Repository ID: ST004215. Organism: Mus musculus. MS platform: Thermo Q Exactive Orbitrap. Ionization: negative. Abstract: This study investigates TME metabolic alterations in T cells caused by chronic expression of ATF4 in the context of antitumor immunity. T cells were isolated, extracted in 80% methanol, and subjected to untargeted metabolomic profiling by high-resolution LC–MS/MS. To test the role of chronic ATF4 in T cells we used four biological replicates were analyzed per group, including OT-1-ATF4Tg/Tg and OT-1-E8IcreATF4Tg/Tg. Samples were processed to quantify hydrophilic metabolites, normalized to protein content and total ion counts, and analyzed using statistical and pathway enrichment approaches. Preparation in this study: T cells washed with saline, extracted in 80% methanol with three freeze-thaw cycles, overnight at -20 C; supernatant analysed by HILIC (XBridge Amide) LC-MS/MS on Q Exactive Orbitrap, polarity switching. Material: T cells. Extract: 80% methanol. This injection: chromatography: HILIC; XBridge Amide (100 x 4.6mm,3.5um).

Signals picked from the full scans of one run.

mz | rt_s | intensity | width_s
79.451 | 761 | 1.2e5 | 38
240.992 | 761 | 6.9e4 | 16
674.041 | 763 | 5.0e5 | 34
223.370 | 763 | 4.8e5 | 8
499.040 | 763 | 4.5e5 | 59
727.524 | 763 | 3.4e5 | 33
140.667 | 763 | 3.3e5 | 11
61.227 | 763 | 3.2e5 | 33
70.340 | 763 | 3.1e5 | 34
210.000 | 763 | 3.1e5 | 59
305.582 | 763 | 3.0e5 | 11
222.669 | 763 | 2.9e5 | 11
304.461 | 763 | 2.1e5 | 25
76.258 | 763 | 2.0e5 | 64
79.452 | 763 | 1.8e5 | 38
70.339 | 763 | 1.8e5 | 36
387.826 | 763 | 1.8e5 | 21
96.758 | 763 | 1.4e5 | 25
694.008 | 763 | 1.1e5 | 20
386.225 | 763 | 9.9e4 | 10
295.097 | 763 | 9.7e4 | 8
206.005 | 763 | 9.6e4 | 10
446.982 | 763 | 9.3e4 | 13
185.093 | 763 | 7.2e4 | 16
717.048 | 765 | 4.6e5 | 34
280.078 | 765 | 4.2e5 | 70
645.520 | 765 | 3.3e5 | 34
698.504 | 765 | 2.9e5 | 36
850.533 | 765 | 2.6e5 | 15
222.931 | 765 | 2.5e5 | 69
862.011 | 765 | 2.3e5 | 11
469.064 | 765 | 2.1e5 | 49
88.564 | 765 | 9.6e4 | 20
778.998 | 765 | 7.1e4 | 8
141.194 | 766 | 4.7e5 | 11
534.493 | 766 | 1.7e5 | 59
140.987 | 766 | 1.2e5 | 12
709.982 | 768 | 1.5e5 | 7
153.067 | 768 | 1.4e5 | 52
486.006 | 768 | 1.2e5 | 13
322.995 | 768 | 6.6e4 | 10
130.083 | 769 | 3.9e5 | 67
222.098 | 769 | 1.6e5 | 397
360.990 | 769 | 1.2e5 | 13
442.993 | 769 | 1.1e5 | 10
479.480 | 769 | 9.9e4 | 10
658.978 | 769 | 9.0e4 | 21
561.483 | 769 | 7.2e4 | 7
119.017 | 771 | 4.3e5 | 13
328.984 | 771 | 3.0e5 | 15
142.996 | 771 | 2.2e5 | 74
78.959 | 771 | 1.6e5 | 7
278.986 | 771 | 1.5e5 | 28
101.035 | 771 | 1.1e5 | 396
586.975 | 771 | 1.0e5 | 12
520.480 | 771 | 8.3e4 | 8
450.980 | 771 | 8.3e4 | 8
130.103 | 771 | 7.7e4 | 17
438.479 | 771 | 7.5e4 | 8
130.069 | 771 | 7.3e4 | 17
368.977 | 773 | 5.8e4 | 20
120.038 | 774 | 4.7e5 | 203
130.082 | 774 | 4.2e5 | 17
246.981 | 774 | 4.0e5 | 20
122.022 | 774 | 4.0e5 | 64
631.958 | 774 | 2.6e5 | 17
241.217 | 774 | 9.3e4 | 63
299.006 | 774 | 7.6e4 | 8
609.978 | 774 | 7.4e4 | 7
283.029 | 774 | 5.9e4 | 23
286.974 | 774 | 5.1e4 | 32
213.088 | 774 | 2.8e4 | 8
549.952 | 776 | 4.5e5 | 18
180.088 | 776 | 3.5e5 | 399
89.022 | 776 | 3.2e5 | 10
78.959 | 776 | 2.6e5 | 7
141.037 | 776 | 2.4e5 | 10
116.067 | 776 | 1.2e5 | 13
130.105 | 776 | 9.5e4 | 22
294.484 | 776 | 9.3e4 | 12
609.963 | 776 | 8.4e4 | 20
119.030 | 776 | 7.5e4 | 15
119.039 | 776 | 7.2e4 | 18
252.992 | 776 | 7.1e4 | 17
204.970 | 776 | 6.5e4 | 42
196.995 | 776 | 5.5e4 | 10
146.983 | 776 | 4.9e4 | 27
273.022 | 776 | 4.9e4 | 13
213.002 | 776 | 4.6e4 | 18
691.967 | 776 | 3.4e4 | 22
362.051 | 776 | 2.9e4 | 23
293.486 | 778 | 4.2e5 | 27
172.958 | 778 | 1.9e5 | 10
217.003 | 778 | 1.9e5 | 55
208.934 | 778 | 1.1e5 | 10
154.062 | 778 | 1.1e5 | 18
232.979 | 778 | 6.5e4 | 10
344.958 | 778 | 4.3e4 | 30
89.015 | 779 | 8.6e4 | 22
173.004 | 779 | 8.6e4 | 8
130.957 | 779 | 8.1e4 | 15
190.109 | 779 | 7.4e4 | 57
538.960 | 779 | 5.7e4 | 12
60.019 | 779 | 5.2e4 | 18
175.001 | 779 | 3.7e4 | 10
587.980 | 781 | 1.5e5 | 25
402.011 | 781 | 1.3e5 | 28
151.051 | 781 | 8.5e4 | 22
227.202 | 781 | 7.7e4 | 67
426.962 | 781 | 4.9e4 | 15
264.474 | 781 | 4.7e4 | 29
184.985 | 781 | 4.1e4 | 17
196.983 | 781 | 3.0e4 | 20
130.082 | 783 | 4.3e5 | 18
78.959 | 783 | 2.6e5 | 8
263.475 | 783 | 2.6e5 | 23
130.128 | 783 | 1.5e5 | 17
312.823 | 783 | 1.4e5 | 351
116.068 | 783 | 1.3e5 | 20
116.929 | 783 | 4.9e4 | 12
202.026 | 783 | 3.7e4 | 49
143.024 | 783 | 3.2e4 | 12
100.040 | 783 | 2.9e4 | 13
259.022 | 784 | 1.5e5 | 30
543.944 | 784 | 7.2e4 | 27
141.032 | 784 | 5.4e4 | 17
565.927 | 784 | 5.0e4 | 30
257.114 | 784 | 4.8e4 | 67
119.070 | 784 | 3.9e4 | 77
228.124 | 784 | 3.0e4 | 18
99.009 | 786 | 3.4e4 | 24
129.931 | 789 | 2.7e5 | 8
88.936 | 789 | 2.4e5 | 7
89.047 | 789 | 1.9e5 | 32
102.056 | 789 | 7.7e4 | 238
116.105 | 789 | 7.3e4 | 27
130.100 | 789 | 4.2e4 | 17
89.022 | 791 | 3.1e5 | 23
119.031 | 791 | 7.6e4 | 17
141.012 | 793 | 3.6e5 | 13
178.973 | 793 | 2.7e5 | 103
123.056 | 793 | 1.2e5 | 454
130.071 | 793 | 9.0e4 | 28
256.236 | 793 | 8.8e4 | 57
130.103 | 793 | 8.4e4 | 8
130.076 | 793 | 8.1e4 | 30
89.033 | 793 | 7.6e4 | 15
262.955 | 793 | 5.4e4 | 47
130.040 | 793 | 3.9e4 | 29
243.062 | 793 | 3.5e4 | 235
163.080 | 793 | 3.4e4 | 34
157.124 | 793 | 2.8e4 | 20
129.019 | 794 | 1.2e5 | 22
183.077 | 794 | 9.8e4 | 226
187.134 | 794 | 3.0e4 | 17
116.057 | 794 | 2.8e4 | 45
130.051 | 796 | 2.8e5 | 33
123.028 | 796 | 8.7e4 | 35
146.082 | 796 | 4.0e4 | 86
125.024 | 796 | 3.9e4 | 130
160.041 | 796 | 3.8e4 | 30
92.012 | 796 | 3.8e4 | 61
132.067 | 796 | 3.3e4 | 13
99.045 | 796 | 3.2e4 | 20
198.088 | 798 | 5.8e4 | 52
211.109 | 798 | 3.4e4 | 81
153.031 | 798 | 3.0e4 | 19
85.005 | 800 | 1.0e5 | 29
94.972 | 800 | 3.1e4 | 42
86.025 | 800 | 3.0e4 | 56
161.057 | 800 | 3.0e4 | 12
128.031 | 800 | 2.8e4 | 15
123.020 | 800 | 2.8e4 | 34
442.017 | 801 | 2.4e5 | 29
89.002 | 801 | 1.9e5 | 22
140.843 | 801 | 8.2e4 | 22
119.030 | 801 | 6.7e4 | 15
463.999 | 801 | 4.1e4 | 22
179.082 | 801 | 3.2e4 | 39
546.075 | 801 | 3.1e4 | 10
99.009 | 801 | 3.1e4 | 54
149.024 | 801 | 2.8e4 | 22
89.113 | 803 | 3.1e5 | 10
130.243 | 803 | 3.1e5 | 10
78.959 | 803 | 2.3e5 | 17
141.193 | 803 | 2.1e5 | 10
88.936 | 803 | 2.0e5 | 15
129.931 | 803 | 1.9e5 | 15
116.203 | 803 | 1.1e5 | 10
119.171 | 803 | 6.3e4 | 46
110.036 | 803 | 3.1e4 | 37
152.047 | 803 | 2.9e4 | 30
145.041 | 803 | 2.6e4 | 24
89.034 | 805 | 9.7e4 | 17
535.084 | 806 | 1.2e5 | 15
72.009 | 806 | 5.6e4 | 110
293.176 | 806 | 3.2e4 | 17
163.015 | 806 | 2.6e4 | 8
69.009 | 808 | 3.6e4 | 57
129.019 | 810 | 1.6e5 | 30
